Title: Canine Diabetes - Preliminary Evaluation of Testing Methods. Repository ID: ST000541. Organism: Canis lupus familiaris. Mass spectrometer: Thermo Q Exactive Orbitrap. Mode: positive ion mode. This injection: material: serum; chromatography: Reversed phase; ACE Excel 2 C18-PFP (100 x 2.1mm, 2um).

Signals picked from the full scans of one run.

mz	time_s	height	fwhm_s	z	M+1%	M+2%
83.5168	660	1.9e5	4	-	-	-
82.5371	660	2.5e5	2	-	-	-
82.0221	661	4.9e5	2	-	-	-
261.1090	662	7.1e5	3	1	16	-
91.5044	662	3.1e5	9	-	-	-
82.5371	662	2.6e5	1	-	-	-
89.0081	662	2.2e5	3	-	-	-
239.1270	662	1.8e5	3	-	-	-
82.0221	662	4.9e5	2	-	-	-
89.5066	662	9.3e5	5	-	-	-
102.0069	662	2.7e5	4	-	-	-
92.5223	662	2.7e5	5	-	-	-
90.5067	663	7.8e5	5	-	-	-
405.2836	663	6.0e5	4	1	24	-
163.0386	663	2.9e5	3	-	-	-
222.1189	663	2.9e5	4	2	32	-
82.0220	663	5.0e5	1	-	-	-
353.2288	664	1.3e6	2	1	21	3
295.2260	664	6.1e5	2	1	19	-
226.1269	664	1.3e6	2	2	28	-
427.2656	664	1.2e6	4	1	23	-
313.2364	664	8.8e5	2	1	20	-
205.6138	664	8.6e5	2	2	24	-
192.1378	664	7.4e5	2	1	13	-
348.2734	664	3.8e5	2	1	18	-
327.1405	664	3.5e5	3	1	15	-
79.0178	664	1.8e5	5	-	-	-
89.5066	665	8.6e5	1	-	-	-
195.1739	665	2.7e5	2	1	20	-
90.5067	665	8.6e5	6	-	-	-
91.5044	666	3.2e5	1	-	-	-
89.5066	666	9.0e5	2	-	-	-
82.0220	666	5.0e5	1	-	-	-
616.4624	666	1.8e5	5	-	-	-
89.0081	667	2.0e5	2	-	-	-
89.0081	667	2.2e5	3	-	-	-
500.3790	668	2.7e5	9	1	27	-
92.5223	668	2.7e5	2	-	-	-
253.0812	668	4.8e5	2	1	15	-
82.5371	668	2.6e5	7	-	-	-
209.0916	668	2.2e5	2	-	-	-
89.5066	668	8.6e5	1	-	-	-
181.0403	669	2.6e5	3	2	21	-
82.0221	669	4.7e5	2	-	-	-
456.3523	670	3.2e5	9	-	-	-
196.0964	670	2.8e5	2	1	11	-
157.1221	670	2.1e5	7	-	-	-
134.0445	670	5.1e5	2	1	3	-
89.5066	671	9.1e5	3	-	-	-
82.0221	671	4.6e5	2	-	-	-
155.1063	671	2.2e5	5	1	12	-
89.0081	672	1.9e5	1	-	-	-
79.0178	672	1.8e5	6	-	-	-
90.5067	672	9.5e5	3	-	-	-
83.5168	672	2.1e5	6	-	-	-
166.0972	672	1.9e5	79	-	-	-
95.0438	672	2.7e5	5	-	-	-
90.5067	673	1.0e6	6	-	-	-
89.5066	673	9.3e5	1	-	-	-
123.0488	673	9.2e5	230	-	-	-
91.5044	673	3.8e5	1	-	-	-
412.3257	673	3.6e5	7	-	-	-
124.5434	673	2.3e5	85	-	-	-
89.0081	673	2.3e5	1	-	-	-
82.0221	673	4.8e5	3	-	-	-
92.5223	673	2.6e5	5	-	-	-
89.5066	673	9.1e5	3	-	-	-
102.0062	673	2.7e5	14	-	-	-
74.0600	674	8.1e5	275	-	-	-
88.0756	675	2.5e5	30	-	-	-
215.1636	675	3.6e5	3	1	16	-
92.5223	676	2.5e5	3	-	-	-
82.0220	677	4.4e5	1	-	-	-
91.5044	677	3.8e5	5	-	-	-
89.0081	677	2.2e5	2	-	-	-
70.0125	677	5.2e5	2	-	-	-
134.0445	678	4.6e5	2	-	-	-
268.1875	678	4.2e5	16	-	-	-
89.5066	678	9.0e5	2	-	-	-
102.0606	678	2.6e5	9	-	-	-
82.5371	678	2.8e5	14	-	-	-
90.5067	678	1.1e6	1	-	-	-
211.1687	678	2.5e5	15	-	-	-
91.5044	679	4.1e5	2	-	-	-
174.6012	679	3.8e5	13	2	22	-
266.1509	679	2.1e5	14	-	-	-
70.0124	680	5.5e5	8	-	-	-
82.0221	681	4.4e5	6	-	-	-
89.5066	681	8.8e5	2	-	-	-
225.1954	681	3.4e5	2	1	14	-
92.5223	682	2.6e5	4	-	-	-
89.5066	683	8.6e5	3	-	-	-
331.2469	683	2.1e5	3	1	26	-
213.1591	683	1.9e5	2	-	-	-
102.0066	683	2.5e5	4	-	-	-
82.5371	683	2.2e5	7	-	-	-
82.0221	683	3.9e5	5	-	-	-
646.4733	683	2.1e5	9	-	-	-
90.5067	684	1.1e6	8	-	-	-
273.2528	684	3.2e5	12	1	17	-
164.0599	685	7.7e5	2	2	20	-
173.0461	685	4.2e5	2	2	21	-
151.5326	685	3.2e5	2	2	23	-
207.0540	685	2.6e5	2	2	22	-
376.2009	685	2.4e5	3	1	30	-
131.0490	685	2.2e5	2	-	-	-
257.0800	685	1.8e5	2	2	26	-
193.5725	685	1.8e5	2	-	-	-
154.0334	685	6.5e5	2	2	17	-
186.0546	685	5.9e5	2	2	20	-
229.0490	685	5.1e5	2	2	23	-
249.5621	685	3.0e5	2	2	27	-
103.0539	685	2.9e5	2	-	-	-
149.0594	685	2.6e5	2	-	-	-
152.5328	685	2.6e5	2	2	20	-
172.0455	685	2.5e5	2	-	-	-
145.5299	685	2.5e5	2	-	-	-
174.0438	685	2.1e5	2	-	-	-
144.0483	685	2.0e5	2	1	19	-
330.0753	685	1.8e5	2	-	-	-
310.1015	685	2.7e5	2	1	16	-
386.1378	685	2.3e5	3	1	28	-
171.1374	685	2.1e5	4	-	-	-
79.0178	686	1.8e5	11	-	-	-
602.4471	686	2.9e5	9	-	-	-
493.3525	686	2.4e5	9	2	58	-
248.5544	686	2.3e5	2	-	-	-
92.5222	686	2.0e5	4	-	-	-
301.0743	686	4.0e5	2	1	20	-
471.3393	686	3.0e5	10	-	-	-
327.1305	687	1.3e6	2	1	17	-
159.0913	687	1.2e6	2	1	11	-
84.0637	687	7.6e5	7	-	-	-
146.0597	687	2.7e5	3	-	-	-
88.0756	687	2.6e5	131	-	-	-
304.1406	687	1.9e5	2	-	-	-
151.5251	687	1.9e5	2	-	-	-
384.1220	687	1.8e5	2	1	22	-
130.0648	687	1.1e6	2	1	11	-
231.0758	687	7.6e5	2	1	12	-
172.0382	687	5.7e5	2	2	15	-
171.0379	687	3.9e5	2	2	26	-
268.0594	687	2.9e5	2	2	30	-
173.5387	687	2.8e5	2	-	-	-
132.0804	687	2.1e5	2	-	-	-
350.2064	687	1.9e5	2	1	29	-
163.0519	687	1.1e6	2	2	18	-
328.0594	687	3.5e5	2	1	18	-
142.5387	687	2.2e5	2	-	-	-
147.0676	687	1.9e5	2	-	-	-
183.5652	687	2.1e5	2	-	-	-
173.0360	687	2.0e5	2	-	-	-
424.3257	688	2.9e5	4	-	-	-
89.5066	688	8.5e5	1	-	-	-
172.1691	688	4.9e5	2	-	-	-
89.0080	688	2.5e5	5	-	-	-
449.3262	689	3.6e5	10	1	18	-
89.5066	689	8.9e5	2	-	-	-
102.0077	690	2.2e5	2	-	-	-
558.4207	690	4.2e5	8	1	29	-
427.8147	690	1.9e5	10	-	-	-
89.0081	690	2.3e5	2	-	-	-
449.8278	690	1.8e5	10	2	37	-
91.5044	690	5.0e5	9	-	-	-
70.0124	690	5.2e5	9	-	-	-
343.2946	690	3.3e5	2	1	21	-
82.5371	690	2.3e5	58	-	-	-
279.1582	691	4.8e5	2	1	18	-
200.0827	691	1.8e5	2	2	22	-
151.0750	691	3.4e5	4	1	9	-
165.0907	691	2.7e5	2	-	-	-
92.5223	691	2.4e5	47	-	-	-
90.5067	692	1.2e6	7	-	-	-
82.0221	692	4.3e5	4	-	-	-
89.0080	692	2.3e5	2	-	-	-
89.5066	692	9.2e5	2	-	-	-
427.3130	692	3.9e5	10	1	19	-
169.1583	693	3.2e5	4	1	13	-
588.4125	693	1.8e5	9	2	60	-
73.0646	694	3.0e5	1	-	-	-
89.0080	694	2.7e5	1	-	-	-
91.5044	695	5.3e5	6	-	-	-
514.3942	695	5.1e5	7	1	25	-
405.3000	695	3.5e5	9	2	42	-
718.4512	695	1.8e5	3	-	-	-
311.2183	695	4.8e5	2	1	20	-
89.0081	695	2.1e5	1	-	-	-
145.1220	696	1.3e6	3	1	9	-
164.0954	696	2.1e5	2	2	17	-
73.0647	696	1.0e6	3	1	5	-
184.6086	696	3.1e5	2	-	-	-
89.0081	696	2.4e5	1	-	-	-
82.0221	696	4.4e5	5	-	-	-
544.3858	696	3.1e5	9	2	64	-
748.5407	696	2.4e5	10	-	-	-
70.0124	697	4.5e5	2	-	-	-
102.0060	697	2.4e5	2	-	-	-
566.3994	697	2.3e5	9	-	-	-
295.2259	698	9.5e5	3	1	20	-
348.2733	698	2.0e5	3	-	-	-
206.1155	698	2.4e5	4	-	-	-
89.0080	698	2.1e5	1	-	-	-
82.0221	699	4.1e5	2	-	-	-
353.2289	699	1.1e6	3	1	21	4
205.6138	699	1.0e6	4	-	-	-
70.0124	699	4.5e5	2	-	-	-
226.1269	699	2.4e5	4	2	32	-
140.0679	699	1.3e6	55	-	-	-
313.2363	699	7.1e5	4	1	21	-
522.3737	699	4.0e5	10	-	-	-
113.0593	700	2.9e5	3	-	-	-
348.2007	700	8.7e5	2	1	17	-
353.1560	700	5.4e5	2	1	18	-
522.8749	700	2.3e5	9	2	39	-
70.0124	700	4.1e5	1	-	-	-
89.0081	701	2.7e5	3	-	-	-
470.3677	701	5.5e5	8	-	-	-
704.5148	702	3.3e5	9	1	35	-
491.8469	702	1.9e5	10	1	23	-
70.0124	702	4.5e5	6	-	-	-
89.0081	702	2.8e5	2	-	-	-
89.5066	703	1.0e6	11	-	-	-
500.3601	703	5.1e5	10	2	59	-
469.8339	703	2.4e5	9	1	28	-
639.4467	703	2.0e5	9	-	-	-
617.4303	704	2.5e5	8	1	30	-
89.5066	704	9.6e5	1	-	-	-
478.3472	704	6.5e5	10	-	-	-
89.0081	704	2.3e5	2	-	-	-
480.8249	705	2.0e5	9	-	-	-
595.9219	706	2.1e5	9	2	41	-
660.4883	706	4.3e5	9	1	25	-
478.8488	706	3.3e5	9	2	33	-
89.0081	706	2.8e5	2	-	-	-
595.4202	707	3.3e5	9	-	-	-
617.9349	707	1.9e5	10	-	-	-
113.0594	707	7.1e5	3	1	6	-
304.1745	708	1.0e6	2	1	16	-
82.0221	708	3.9e5	16	-	-	-
456.8356	708	3.4e5	9	2	33	-
89.5066	708	9.8e5	6	-	-	-
458.8116	708	2.2e5	10	1	17	-
456.3339	709	7.5e5	10	-	-	-
447.8206	709	2.9e5	9	1	19	-
616.4620	710	5.0e5	8	-	-	-
573.4064	710	4.7e5	8	1	24	-
426.3415	710	3.7e5	6	1	23	-
434.8225	710	3.5e5	9	2	33	-
425.8074	710	2.9e5	9	-	-	-
436.7986	710	2.4e5	8	1	17	-
434.3208	711	7.6e5	9	-	-	-
573.9090	711	3.1e5	9	1	12	-
209.1531	711	1.8e5	3	-	-	-
553.8721	711	1.8e5	8	1	21	-
70.0124	711	4.3e5	11	-	-	-
542.8808	713	2.2e5	8	2	60	-
188.0613	713	1.9e5	2	-	-	-
89.5066	713	9.7e5	5	-	-	-
551.8958	713	3.2e5	9	1	13	-
214.0890	713	2.8e5	2	-	-	-
89.0080	713	2.5e5	1	-	-	-
551.3941	714	5.4e5	10	-	-	-
482.3677	714	3.4e5	5	1	26	-
806.5823	714	2.4e5	10	1	52	-
412.3075	714	5.2e5	10	2	46	-
414.7852	714	2.1e5	10	1	16	-
403.7943	714	2.5e5	9	1	16	-
89.0081	715	2.4e5	2	-	-	-
102.0063	715	2.2e5	17	-	-	-
529.3810	716	6.5e5	10	2	63	-
520.8677	716	2.8e5	10	2	61	-
572.4358	717	5.0e5	9	-	-	-
668.4674	717	2.3e5	10	-	-	-
531.8589	717	1.9e5	11	-	-	-
89.5066	718	9.3e5	2	-	-	-
169.1582	718	2.2e5	3	1	14	-
646.4540	718	3.0e5	10	-	-	-
89.5066	718	1.0e6	1	-	-	-
507.3680	719	8.3e5	11	2	51	-
89.0080	719	3.0e5	3	-	-	-
646.9560	719	2.0e5	11	-	-	-
498.8545	719	3.3e5	9	2	54	-
762.5558	719	3.4e5	9	-	-	-
89.5066	720	9.8e5	1	-	-	-
509.8459	720	2.5e5	9	1	21	-
70.0125	720	3.9e5	32	-	-	-
624.9429	721	2.6e5	9	2	53	-
477.3430	721	2.0e5	9	2	45	-
624.4414	722	3.9e5	10	-	-	-
468.3278	723	1.8e5	10	-	-	-
528.4096	723	4.7e5	7	-	-	-
487.8326	723	2.7e5	10	-	-	-
602.4278	723	5.5e5	10	2	70	-
476.8416	723	3.8e5	9	-	-	-
296.2551	723	1.9e5	2	-	-	-
593.9144	723	1.9e5	8	2	66	-
485.3549	723	9.7e5	10	2	52	-
718.5297	723	4.5e5	9	-	-	-
102.0068	723	1.9e5	3	-	-	-
581.4187	724	2.0e5	8	-	-	-
89.5066	724	1.0e6	3	-	-	-
185.1531	724	2.9e5	5	1	13	-
454.8285	725	3.9e5	10	2	53	-
571.9018	725	2.5e5	9	-	-	-
465.8195	726	3.0e5	9	2	55	-
230.2472	726	6.4e5	2	1	16	-
580.4154	726	6.0e5	10	2	67	-
463.3417	726	1.0e6	10	2	53	-
89.0081	726	3.4e5	6	-	-	-
582.8927	726	1.8e5	10	-	-	-
277.1791	726	8.8e5	2	1	21	-
262.1431	726	4.0e5	2	1	17	-
697.4881	727	2.3e5	8	-	-	-
446.3149	727	1.9e5	9	2	54	-
675.4737	728	2.3e5	5	2	93	-
558.9036	729	4.7e5	10	-	-	-
560.8798	729	2.1e5	10	-	-	-
549.8886	730	2.9e5	9	-	-	-
89.5066	730	1.1e6	4	-	-	-
82.0221	730	3.5e5	57	-	-	-
216.0957	730	3.2e5	2	2	22	-
89.0081	730	3.1e5	7	-	-	-
102.0067	730	2.1e5	3	-	-	-
171.1375	731	5.9e5	3	1	11	-
443.8063	731	3.1e5	9	-	-	-
558.4020	731	7.2e5	10	-	-	-
674.5038	731	4.2e5	9	-	-	-
653.4620	731	3.7e5	10	2	68	-
186.2212	731	3.0e5	2	1	14	-
209.1531	731	2.5e5	3	1	16	-
424.3017	731	2.0e5	10	2	49	-
550.3901	731	1.9e5	9	-	-	-
441.3287	731	8.7e5	10	2	49	-
536.8905	731	5.3e5	9	1	13	-
432.8153	731	3.9e5	10	2	44	-
864.6240	731	1.8e5	10	1	58	-
89.5066	731	9.7e5	2	-	-	-
538.8667	731	2.7e5	9	1	21	-
227.1999	731	1.8e5	2	-	-	-
631.4450	733	4.1e5	9	-	-	-
536.3894	734	8.2e5	11	1	21	-
527.8756	734	3.3e5	11	1	28	-
484.3834	734	3.2e5	7	1	30	-
89.5066	734	1.0e6	2	-	-	-
419.3155	734	5.8e5	10	-	-	-
820.5979	735	2.9e5	10	1	47	-
514.3761	735	9.5e5	9	1	21	-
421.7930	735	2.5e5	9	2	49	-
506.3641	735	2.2e5	10	-	-	-
528.3767	735	2.1e5	9	-	-	-
419.8171	735	2.9e5	8	2	30	-
376.2010	735	1.9e5	3	-	-	-
410.8021	736	2.7e5	9	1	15	-
516.8537	736	2.6e5	11	2	60	-
505.8627	736	4.1e5	9	1	19	-
514.8776	736	5.4e5	10	-	-	-
89.0081	737	3.1e5	4	-	-	-
726.5096	737	1.8e5	9	2	78	-
630.4774	737	4.3e5	9	-	-	-
631.9507	737	3.5e5	9	-	-	-
540.4097	737	2.5e5	5	1	35	-
609.9376	737	3.4e5	9	2	44	-
609.4360	738	5.3e5	9	-	-	-
497.3494	738	1.8e5	9	-	-	-
89.0081	739	3.6e5	6	-	-	-
413.2859	740	1.9e5	3	-	-	-
704.4959	740	2.8e5	10	2	61	-
475.3363	740	2.2e5	9	-	-	-
600.9225	740	1.9e5	10	-	-	-
494.8405	740	2.9e5	9	-	-	-
129.1272	741	6.9e5	2	1	9	-
111.1164	741	1.8e5	2	-	-	-
492.3631	741	1.0e6	10	2	47	-
587.9246	741	3.9e5	10	2	42	-
327.0071	741	2.3e5	2	-	-	-
329.0043	741	2.1e5	3	-	-	-
589.9005	741	2.1e5	9	-	-	-
89.5066	741	1.1e6	7	-	-	-
776.5718	742	3.2e5	9	-	-	-
483.8496	742	3.7e5	11	2	62	-
578.9094	742	2.4e5	10	2	68	-
587.4214	742	6.0e5	11	-	-	-
682.9847	742	2.2e5	9	-	-	-
89.5066	743	1.1e6	2	-	-	-
524.3730	743	1.9e5	8	-	-	-
223.0959	744	6.1e5	3	1	13	-
682.4835	744	2.8e5	9	-	-	-
354.2839	744	8.6e5	2	1	18	-
177.0542	744	6.5e5	3	1	12	-
89.5066	745	1.1e6	3	-	-	-
548.3838	745	1.9e5	9	-	-	-
453.3229	745	1.8e5	10	-	-	-
556.8965	745	2.8e5	10	2	65	-
565.4097	745	6.7e5	11	2	67	-
470.3498	745	8.1e5	10	2	56	-
586.4513	745	3.2e5	8	-	-	-
473.3288	745	1.8e5	7	-	-	-
472.8275	746	2.7e5	10	1	20	-
191.1426	746	6.2e5	2	1	14	-
461.8363	746	3.4e5	9	2	56	-
